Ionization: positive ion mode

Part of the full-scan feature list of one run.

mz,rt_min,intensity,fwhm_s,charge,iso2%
104.054,1.43,4.1e1,5,-,-
381.078,1.43,3.1e1,3,-,-
130.970,1.43,2.3e1,4,-,-
115.965,1.43,6.1e0,7,-,-
261.053,1.45,1.2e1,3,-,-
127.038,1.45,8.1e0,4,-,-
419.962,1.46,1.6e1,3,-,-
322.087,1.47,1.2e1,10,-,-
425.996,1.49,6.2e0,8,-,-
462.979,1.50,5.0e1,3,-,-
130.055,1.50,1.5e1,6,-,-
359.032,1.50,1.1e1,4,-,-
450.978,1.51,5.1e1,3,-,-
141.020,1.51,4.9e1,5,-,-
143.033,1.51,4.4e1,5,-,-
125.027,1.51,4.3e1,5,-,-
461.977,1.51,3.8e1,5,-,-
187.025,1.51,2.2e1,4,-,-
123.010,1.51,2.0e1,4,-,-
321.996,1.51,1.2e1,6,-,-
145.928,1.51,6.1e0,4,-,-
222.061,1.51,4.5e1,5,-,-
157.017,1.51,4.5e1,4,-,-
451.987,1.51,2.7e1,4,-,-
228.051,1.51,2.0e1,5,-,-
126.026,1.51,8.1e0,4,-,-
439.989,1.52,4.8e1,3,-,-
189.123,1.52,1.9e1,4,-,-
157.013,1.53,5.1e1,3,-,-
442.972,1.53,2.3e1,6,-,-
261.046,1.53,1.0e1,5,-,-
365.981,1.53,9.1e0,4,-,-
264.969,1.53,8.2e0,4,-,-
365.092,1.53,6.1e0,6,-,-
230.990,1.55,4.5e1,4,-,-
187.106,1.55,1.1e1,4,-,-
215.014,1.56,4.5e1,5,-,-
335.943,1.56,3.7e1,5,-,-
201.958,1.56,3.9e1,8,-,-
104.104,1.56,1.4e1,4,-,-
